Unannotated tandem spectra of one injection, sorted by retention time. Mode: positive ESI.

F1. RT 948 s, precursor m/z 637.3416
431.235 999
375.187 423
367.266 120
581.326 74
353.251 59
385.300 47
337.286 42
311.221 41
417.245 41
431.936 35
281.174 31
319.170 23
297.169 23
315.208 16
605.412 14
371.258 14
355.283 13
619.488 12
225.098 10

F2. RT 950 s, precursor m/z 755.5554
184.073 999
570.547 501
185.077 120
272.296 39
225.222 32
359.328 26
125.000 24
346.333 22
299.258 22
95.085 20
109.101 17
135.117 11
121.101 10

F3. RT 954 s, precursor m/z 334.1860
317.129 999
316.258 730
101.065 360
97.121 254
169.138 216
113.084 201
115.133 196
149.094 186
171.067 176
215.203 168
299.061 141
274.255 131
167.064 118
157.165 114
109.034 112
276.192 108
147.154 78
271.135 72
125.146 66
292.056 59
187.096 53
288.280 53
220.083 50
139.113 50
269.087 50
248.242 48
199.211 47
259.170 44

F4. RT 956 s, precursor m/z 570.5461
272.314 999
225.214 441
254.311 214
328.362 178
496.585 132
135.087 92
271.304 69
553.531 61
514.483 60
149.152 48
207.227 35
121.145 34

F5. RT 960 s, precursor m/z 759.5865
184.073 999
640.446 138
639.435 109
474.466 92
700.472 91
699.467 83
492.476 83
149.045 78
524.312 78
299.062 75
185.077 75
104.107 67
502.327 63
416.039 62
221.085 48
359.029 47
475.468 45
638.439 43
237.112 42
576.506 41
344.982 40
137.056 39
622.529 38
266.067 37
381.051 37
673.396 36
286.012 31

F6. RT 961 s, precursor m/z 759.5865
700.615 999
619.273 745
699.568 741
741.626 580
701.667 468
742.537 380
629.523 359
183.987 311
730.376 282
729.535 273
429.169 267
503.267 259
671.462 226
524.527 225
281.130 218
502.452 205
504.228 204
740.963 199
430.189 193
282.089 174
574.627 159
571.523 153
621.643 152
724.505 136
572.712 132
505.165 131
369.251 120
527.436 120

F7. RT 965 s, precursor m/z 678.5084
184.065 999
661.599 343
185.065 154
186.059 56
623.501 52
660.957 32
662.626 24
605.490 22
607.509 19
187.099 13

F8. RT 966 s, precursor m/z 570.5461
272.333 999
225.196 468
254.311 171
496.606 140
135.115 86
149.134 51
553.541 50
123.155 48
137.147 47
207.229 37

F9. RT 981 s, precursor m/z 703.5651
184.057 999
185.061 221
684.587 115
685.595 65
186.060 36
703.573 18

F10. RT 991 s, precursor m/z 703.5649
184.033 999
185.063 248
685.612 107
186.051 81
684.595 74

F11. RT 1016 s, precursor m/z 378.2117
360.365 999
361.213 835
99.051 539
115.055 417
157.112 367
248.064 326
123.147 325
113.089 300
97.102 277
343.287 263
141.133 235
318.236 214
101.140 197
95.070 161
155.148 155
359.289 154
137.072 141
109.075 109
257.294 100
117.120 100
332.308 97
342.321 92
319.341 87
142.097 85
327.319 85
231.199 83
169.040 79
173.153 77

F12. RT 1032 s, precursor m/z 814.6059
631.469 999
146.982 423
184.073 261
609.486 249
755.460 125
629.545 48
513.238 35
342.310 31
341.300 19
465.676 17
145.101 16
814.601 16
239.840 15
95.086 15
464.772 14
659.333 13
580.536 12
303.253 12
143.009 12
293.124 12
105.866 11

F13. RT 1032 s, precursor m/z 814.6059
755.556 999
756.655 647
629.638 213
631.568 95
628.684 48
627.661 25
796.775 22

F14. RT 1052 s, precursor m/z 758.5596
184.107 999
185.065 220
186.041 51
699.545 25
698.527 24

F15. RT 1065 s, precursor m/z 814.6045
184.073 999
502.329 251
629.542 181
814.595 102
342.310 81
503.332 64
341.308 58
524.312 53
343.305 52
104.107 39
504.341 38
95.085 36
673.525 35
387.290 32
695.452 30
628.525 30
676.976 29
100.047 26
376.098 26
579.838 25
366.317 25
105.110 23
470.473 23
131.176 22
195.098 22

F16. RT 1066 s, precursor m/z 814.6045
629.603 999
756.601 580
673.695 196
628.595 173
627.555 105
796.647 82
502.333 78
755.617 66
673.064 50
754.671 48
797.657 39
779.447 31
184.092 30
674.758 29
795.625 27
504.442 21
503.408 19
630.646 16
782.669 14
685.872 14
663.222 13
529.371 13
686.703 12
526.440 11
341.332 10
738.643 10

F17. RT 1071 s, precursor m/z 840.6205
781.657 999
822.749 393
655.722 378
782.658 267
780.666 171
657.529 131
808.798 102
823.644 98
804.599 84
654.969 83
805.511 74
710.487 64
653.704 64
810.905 59
553.574 57
184.080 54
522.425 45
502.369 45
766.631 44
521.372 44
726.676 39
670.463 38
496.402 36
731.380 35
693.870 35
504.478 34
699.674 33
728.937 33

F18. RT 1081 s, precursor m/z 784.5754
184.064 999
185.037 175
724.573 163
725.543 109
186.079 20
723.615 20
600.508 10
521.389 10

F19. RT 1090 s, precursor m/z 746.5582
184.025 999
622.546 431
362.267 269
185.072 238
746.559 183
621.593 118
729.552 102
687.520 101
385.276 83
728.638 73
186.027 63
686.569 55
388.291 21
727.869 20
547.380 17
605.475 16
737.737 15
611.161 14
711.581 12
339.315 12
616.359 11

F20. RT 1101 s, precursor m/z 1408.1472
704.693 999
703.795 901
887.800 781
886.936 517
705.646 180
888.747 177
886.283 68
718.718 45
717.707 34
686.696 32
685.690 23
807.830 14
367.202 12
706.558 11

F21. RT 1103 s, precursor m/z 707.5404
184.137 999
185.068 200
186.062 120
689.674 35
688.669 28
187.103 26

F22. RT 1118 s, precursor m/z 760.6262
577.563 999
184.073 771
701.555 482
185.077 170
146.982 100
186.078 63
760.632 36
537.570 27
555.581 24
125.000 22
576.557 15

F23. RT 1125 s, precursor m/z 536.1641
281.051 999
299.062 865
149.045 628
415.036 364
344.976 274
221.084 149
326.966 139
341.018 135
359.028 129
147.066 112
223.064 106
167.055 101
225.043 66
239.095 52
355.069 33
207.032 17
283.031 16
399.006 14

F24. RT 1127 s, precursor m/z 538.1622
417.035 999
149.045 966
283.048 890
301.059 864
281.051 855
299.061 711
282.051 420
300.062 346
346.974 261
343.016 225
151.041 222
416.037 166
147.066 164
361.026 154
221.084 150
167.055 145
223.065 144
328.963 130
415.036 123
150.044 119
344.975 98
225.057 72
505.107 70
359.027 67
341.017 65
345.977 64
360.026 62
342.016 57

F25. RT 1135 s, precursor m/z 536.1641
281.051 999
299.062 859
149.045 626
415.037 350
344.976 277
221.084 151
341.018 143
326.965 135
223.064 122
359.028 116
167.055 106
147.066 105
225.043 60
239.095 58
355.070 35
399.005 16
283.032 12
207.031 12

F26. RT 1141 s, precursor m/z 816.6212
758.588 999
675.535 155
631.673 138
184.083 35
688.136 34
798.572 31
526.451 26
502.420 23

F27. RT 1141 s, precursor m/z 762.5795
184.073 999
186.078 415
185.077 409
187.081 96
125.000 34
188.082 15
127.004 13

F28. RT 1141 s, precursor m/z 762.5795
184.086 999
185.055 497
186.045 444
187.051 79
499.447 13
188.049 13
498.458 11

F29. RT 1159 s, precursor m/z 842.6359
659.500 999
184.073 675
146.982 363
783.491 158
637.526 145
829.456 74
672.534 73
98.907 66
238.090 62
601.739 52
95.902 51
117.047 51
669.113 47

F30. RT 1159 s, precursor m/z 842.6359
783.605 999
784.786 806
659.643 101
782.576 28
657.784 24
184.149 17
824.818 16
657.059 14

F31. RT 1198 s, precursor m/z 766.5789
625.544 999
706.555 470
184.064 202
707.526 188
705.615 39
526.371 23
722.677 12
341.404 11

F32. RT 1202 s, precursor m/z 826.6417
767.589 999
768.671 782
464.362 246
184.120 197
462.420 180
808.781 155
641.614 128
796.707 109
463.656 102
586.352 95
777.359 93
797.612 73
643.745 72
804.310 68
775.807 65
780.522 61
809.745 58
818.370 56
579.486 54
596.320 50
589.770 49
806.770 45
587.455 44
279.253 43
750.114 42
396.451 40
764.578 40
650.646 35

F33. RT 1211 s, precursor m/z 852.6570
793.669 999
794.799 859
792.736 347
735.736 257
834.952 232
490.448 230
817.061 147
669.823 115
465.462 98
832.896 88
817.961 85
184.067 78
464.466 77
765.758 72
833.716 69
818.846 69
762.608 65
835.826 60
551.771 53
466.478 49
734.802 47
791.727 46
799.825 46
488.522 46
637.407 45
627.633 45
701.851 44
802.894 43

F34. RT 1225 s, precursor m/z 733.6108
184.073 999
185.077 265
186.078 117
125.000 19

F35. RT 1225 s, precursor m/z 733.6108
184.117 999
185.046 300
715.714 186
186.072 116
714.832 21
609.705 11

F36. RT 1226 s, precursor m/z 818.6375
760.714 999
759.676 230
184.160 215
677.774 26
758.518 26
690.134 24
761.368 20
800.876 19
506.428 18
478.403 15
676.755 13
790.170 12
504.378 11

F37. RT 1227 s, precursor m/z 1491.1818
943.721 999
760.638 702
731.660 505
774.668 84
745.704 36
863.771 19
914.707 17
713.702 17
944.368 12
1432.101 12
884.792 11

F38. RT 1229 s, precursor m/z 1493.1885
944.842 999
732.731 695
761.739 691
943.858 556
945.839 552
760.735 522
762.777 396
731.700 379
733.859 226
775.754 102
776.804 55
774.779 43
714.830 33
864.890 33
746.773 32
746.044 28
865.932 25
1475.473 24
1434.417 23
1433.272 20
915.125 20
885.864 16
747.732 15
863.890 12

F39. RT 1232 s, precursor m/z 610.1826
355.070 999
221.085 292
285.010 239
281.051 176
299.062 158
149.045 151
400.985 143
415.037 106
239.095 104
266.999 82
418.995 56
344.976 38
147.066 25
326.966 25
489.055 24
225.043 23
167.055 19
339.039 13
373.080 11

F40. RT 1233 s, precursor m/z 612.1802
357.068 999
355.070 749
356.071 525
221.084 426
285.009 264
149.045 252
402.982 192
287.006 191
281.051 181
299.061 167
239.095 155
223.081 137
417.034 130
222.085 126
286.010 122
283.048 120
301.059 108
282.051 97
300.062 78
266.999 76
400.984 74
420.992 70
401.985 65
415.037 57
268.996 52
416.036 50
267.999 48
147.066 46

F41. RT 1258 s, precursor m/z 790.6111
184.073 999
185.077 433
186.078 388
187.081 80
125.000 32
188.081 13
127.004 11

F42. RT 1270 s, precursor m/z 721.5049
184.038 999
597.674 243
185.168 230
596.714 136
663.732 64
591.472 58
702.545 58
283.232 49
675.697 42
531.458 41
580.516 41
466.511 39
661.798 39
703.550 37
549.281 33
267.028 31
306.188 30
375.653 30
660.526 27
668.550 27
429.390 27
522.494 24
578.520 23
563.292 23
479.569 22
255.273 22
223.160 22
685.699 21

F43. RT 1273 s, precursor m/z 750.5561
184.052 999
625.646 661
626.610 494
185.116 176
390.296 112
364.298 95
392.295 85
732.681 63
706.747 55
707.693 48
387.341 43
651.595 43
663.540 41
603.644 32
186.142 29
361.414 27
609.707 24
608.719 14
604.643 12
652.664 12
627.668 11

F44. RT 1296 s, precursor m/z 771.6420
184.056 999
711.681 176
753.766 114
712.657 48
185.147 30
710.679 29
504.465 22
630.719 19

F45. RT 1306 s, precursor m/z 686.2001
341.018 999
359.028 958
361.026 929
343.016 910
221.084 813
357.068 746
355.070 735
149.045 691
342.018 620
360.029 589
431.087 584
225.043 507
356.071 452
285.009 313
429.089 304
430.089 270
239.095 265
223.080 247
281.051 246
222.085 233
299.062 215
402.983 214
227.039 159
226.043 142
287.006 141
147.066 132
283.048 126
301.059 119

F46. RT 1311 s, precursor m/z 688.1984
361.026 999
343.015 939
357.067 614
363.024 462
344.016 409
345.014 403
221.084 397
149.045 391
362.026 367
359.032 329
223.080 325
341.017 301
342.018 299
225.042 293
360.028 280
356.072 257
358.069 247
433.084 239
227.039 233
151.042 221
355.071 221
431.086 205
239.094 178
283.049 174
222.085 171
241.092 164
287.006 147
402.981 139

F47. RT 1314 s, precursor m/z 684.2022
341.018 999
359.028 992
355.070 815
221.084 508
429.089 425
149.045 354
225.043 348
285.009 211
400.984 187
239.095 181
281.051 178
299.062 161
207.032 70
223.064 67
266.998 66
475.004 66
266.284 65
147.065 55
418.995 53
167.056 50
295.103 37
489.055 36
415.036 30
209.013 19
342.996 17
324.987 17
326.966 14
268.977 12

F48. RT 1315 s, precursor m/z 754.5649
393.348 999
392.358 652
394.335 527
736.679 413
362.324 251
735.688 141
361.302 140
363.313 131
613.732 21
695.630 16
294.368 13
184.188 11
734.727 11

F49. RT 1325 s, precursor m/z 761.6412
184.041 999
185.056 253
743.743 185
186.079 99
742.785 35

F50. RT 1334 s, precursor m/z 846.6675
788.756 999
787.661 378
661.728 137
816.645 76
833.746 43
184.136 38
786.750 31
837.524 30
705.481 27
704.170 19
689.090 14
523.288 14
767.137 14
530.572 13
507.530 13
829.071 12
811.767 11

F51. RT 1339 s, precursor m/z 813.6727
184.062 999
185.061 222
794.813 142
795.800 138
186.149 45
753.664 10

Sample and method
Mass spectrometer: LTQ Velos ETD
Method: LC-MS/MS lipidomics positive mode
Run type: pooled QC
Project: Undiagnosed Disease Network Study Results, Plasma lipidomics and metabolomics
